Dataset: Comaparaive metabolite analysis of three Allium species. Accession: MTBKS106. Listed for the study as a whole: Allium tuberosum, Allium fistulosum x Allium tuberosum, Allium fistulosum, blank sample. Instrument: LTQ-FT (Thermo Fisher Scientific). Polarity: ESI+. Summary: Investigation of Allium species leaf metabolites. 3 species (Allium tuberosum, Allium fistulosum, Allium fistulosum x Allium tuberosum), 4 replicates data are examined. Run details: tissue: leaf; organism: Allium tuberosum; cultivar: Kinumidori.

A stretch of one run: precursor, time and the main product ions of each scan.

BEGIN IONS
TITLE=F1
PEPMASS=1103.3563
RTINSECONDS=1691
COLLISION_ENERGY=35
486.271 19
648.397 27
665.327 76
666.311 100
822.517 35
893.375 34
970.957 20
980.461 39
981.488 23
1020.221 41
1044.438 41
1057.914 83
1076.847 40
1084.612 57
END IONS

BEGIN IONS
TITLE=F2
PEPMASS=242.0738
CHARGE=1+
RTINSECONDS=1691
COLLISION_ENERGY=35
109.053 50
159.939 12
168.174 26
169.103 12
184.210 35
192.132 12
198.084 32
201.087 63
204.095 38
206.025 31
207.072 12
214.220 32
219.136 24
223.883 100
END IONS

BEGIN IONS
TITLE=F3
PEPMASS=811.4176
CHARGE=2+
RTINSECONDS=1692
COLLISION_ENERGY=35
665.824 8
666.558 8
680.075 47
680.984 10
722.646 13
736.563 100
737.495 21
788.153 20
793.151 6
801.733 7
1065.466 8
1164.544 17
1165.547 9
1221.614 6
END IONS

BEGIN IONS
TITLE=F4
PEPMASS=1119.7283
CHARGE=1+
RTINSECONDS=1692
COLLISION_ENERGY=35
478.498 11
496.246 11
552.628 16
619.248 33
665.973 100
708.694 6
777.675 6
807.227 8
811.093 17
936.137 31
942.605 51
1041.349 72
1096.776 41
1101.126 13
END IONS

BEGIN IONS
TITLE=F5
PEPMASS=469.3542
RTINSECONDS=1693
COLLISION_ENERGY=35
408.356 40
409.195 47
413.224 33
424.848 78
425.995 32
432.096 45
449.366 40
451.120 85
452.193 47
452.916 63
453.868 100
455.496 36
459.867 51
465.276 37
END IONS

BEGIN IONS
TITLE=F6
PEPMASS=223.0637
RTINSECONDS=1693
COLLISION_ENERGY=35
207.022 100
208.985 7
END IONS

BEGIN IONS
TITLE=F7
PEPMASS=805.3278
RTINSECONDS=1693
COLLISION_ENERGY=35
487.190 2
490.087 4
611.146 59
642.574 3
643.213 55
730.661 4
737.212 2
772.578 6
773.314 100
END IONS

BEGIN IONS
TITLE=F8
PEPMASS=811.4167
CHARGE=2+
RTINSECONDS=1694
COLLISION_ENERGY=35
665.840 8
666.589 8
679.896 30
680.718 33
722.642 14
736.577 100
737.516 21
788.175 17
793.134 7
801.711 7
1065.514 6
1164.588 19
1165.560 11
1221.578 6
END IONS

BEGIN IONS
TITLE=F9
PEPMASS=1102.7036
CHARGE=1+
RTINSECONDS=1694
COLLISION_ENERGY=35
485.390 19
486.298 25
607.205 12
608.435 11
647.349 21
648.416 27
665.298 100
666.313 85
892.300 21
893.330 14
1044.083 24
1044.714 9
1074.589 10
1084.552 30
END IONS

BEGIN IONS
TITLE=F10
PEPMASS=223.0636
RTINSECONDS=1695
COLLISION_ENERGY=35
207.049 100
209.098 7
END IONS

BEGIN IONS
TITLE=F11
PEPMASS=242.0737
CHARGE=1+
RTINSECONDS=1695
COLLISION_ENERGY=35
166.117 19
168.001 47
170.195 36
195.196 21
196.241 25
197.932 54
201.030 77
204.083 43
206.009 31
213.272 25
214.167 22
220.206 30
224.180 100
232.984 21
END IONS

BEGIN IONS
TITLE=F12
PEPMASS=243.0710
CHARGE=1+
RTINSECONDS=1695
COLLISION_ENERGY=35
74.050 9
167.127 15
181.075 10
184.070 8
184.988 10
186.067 10
197.053 34
199.016 77
201.881 65
219.792 8
222.060 11
222.881 17
225.130 100
235.246 14
END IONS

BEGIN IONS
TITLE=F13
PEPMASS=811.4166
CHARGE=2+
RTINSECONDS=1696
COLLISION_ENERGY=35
666.127 14
679.790 23
680.539 29
722.670 12
736.619 100
737.504 16
787.878 7
788.615 10
793.197 9
801.759 8
1065.502 7
1164.578 16
1165.529 10
1221.550 7
END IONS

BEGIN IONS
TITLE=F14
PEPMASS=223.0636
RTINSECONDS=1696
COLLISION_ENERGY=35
207.027 100
209.030 7
END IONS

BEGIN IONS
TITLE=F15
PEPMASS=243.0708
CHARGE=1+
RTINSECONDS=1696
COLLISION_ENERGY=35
143.999 13
155.121 17
183.054 24
196.776 19
197.816 12
199.029 14
200.108 10
201.973 88
215.273 39
220.150 12
223.004 11
224.980 100
235.241 10
235.877 9
END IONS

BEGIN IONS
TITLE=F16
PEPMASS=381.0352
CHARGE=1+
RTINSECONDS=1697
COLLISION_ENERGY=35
311.985 36
312.977 100
340.143 2
END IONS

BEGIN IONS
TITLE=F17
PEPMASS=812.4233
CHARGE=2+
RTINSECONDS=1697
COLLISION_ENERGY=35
666.778 14
680.715 60
681.463 10
723.555 16
728.593 8
736.886 65
737.601 100
788.850 24
789.592 9
794.164 14
802.659 15
1165.645 13
1166.579 17
1223.564 10
END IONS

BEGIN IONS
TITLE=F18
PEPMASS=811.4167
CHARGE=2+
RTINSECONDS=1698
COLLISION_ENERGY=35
666.104 14
679.805 27
680.491 30
722.422 9
723.158 7
736.559 100
737.489 17
788.106 19
793.165 8
802.148 7
1065.524 10
1164.503 18
1165.539 10
1221.598 8
END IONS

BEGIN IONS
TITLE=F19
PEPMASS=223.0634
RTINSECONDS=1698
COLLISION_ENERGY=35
206.970 100
208.971 8
END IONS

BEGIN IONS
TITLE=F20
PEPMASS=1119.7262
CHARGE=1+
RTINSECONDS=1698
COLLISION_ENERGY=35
337.952 42
509.901 99
536.539 49
707.357 45
903.640 31
1006.368 67
1014.476 95
1032.961 20
1044.992 30
1055.328 30
1060.869 100
1087.605 72
1098.038 21
1110.146 32
END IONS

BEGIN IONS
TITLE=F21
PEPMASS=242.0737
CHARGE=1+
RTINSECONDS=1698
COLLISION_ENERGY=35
172.155 28
185.229 44
186.119 93
196.101 47
198.141 26
201.005 100
204.075 40
206.009 76
207.207 22
214.085 48
221.264 27
224.220 65
232.788 60
234.774 37
END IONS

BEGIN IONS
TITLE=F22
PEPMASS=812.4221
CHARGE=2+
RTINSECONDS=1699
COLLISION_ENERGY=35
666.703 13
680.320 36
681.155 53
723.595 19
736.718 48
737.391 100
738.026 45
789.045 38
794.202 12
802.714 14
1164.605 6
1165.524 13
1166.584 22
1223.600 11
END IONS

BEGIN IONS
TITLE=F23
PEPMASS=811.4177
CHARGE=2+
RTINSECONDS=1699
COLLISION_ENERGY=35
666.024 20
680.101 86
680.995 17
722.680 20
736.329 91
737.016 100
788.056 28
789.035 9
793.181 10
801.826 12
1065.493 12
1164.498 24
1165.518 17
1221.537 10
END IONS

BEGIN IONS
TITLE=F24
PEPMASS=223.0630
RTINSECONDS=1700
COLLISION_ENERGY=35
207.033 100
209.029 8
END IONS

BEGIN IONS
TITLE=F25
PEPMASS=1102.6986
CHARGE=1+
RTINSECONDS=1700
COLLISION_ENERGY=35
485.306 19
486.326 12
504.217 7
607.362 9
647.356 28
648.437 17
665.288 100
666.383 53
892.337 10
893.371 6
1043.374 9
1044.492 14
1083.618 17
1084.703 27
END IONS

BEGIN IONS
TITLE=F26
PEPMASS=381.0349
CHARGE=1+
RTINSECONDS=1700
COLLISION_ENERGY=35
311.986 32
312.970 100
END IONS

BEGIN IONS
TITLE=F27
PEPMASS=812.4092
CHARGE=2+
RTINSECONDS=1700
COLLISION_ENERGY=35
666.195 8
666.966 14
680.353 39
681.055 40
723.219 17
723.984 7
736.912 60
737.571 100
788.823 23
789.443 10
794.107 12
1165.578 13
1166.510 14
1222.720 7
END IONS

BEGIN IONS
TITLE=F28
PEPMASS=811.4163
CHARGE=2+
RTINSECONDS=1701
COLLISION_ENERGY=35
665.862 14
666.745 13
679.795 45
680.532 49
722.733 19
736.330 89
737.051 100
788.141 28
793.212 12
801.629 9
1065.489 14
1164.597 33
1165.613 16
1221.548 10
END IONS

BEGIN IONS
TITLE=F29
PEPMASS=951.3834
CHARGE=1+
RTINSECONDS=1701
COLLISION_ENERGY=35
721.302 7
739.238 5
756.691 3
757.355 21
775.292 2
796.240 7
828.285 9
901.322 3
919.260 100
END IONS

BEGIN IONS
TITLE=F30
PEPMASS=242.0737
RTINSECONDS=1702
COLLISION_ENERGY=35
88.057 12
99.030 12
143.088 15
180.957 16
183.215 32
184.046 13
197.956 32
201.048 12
205.932 45
213.985 28
224.074 100
226.202 10
227.124 11
228.840 19
END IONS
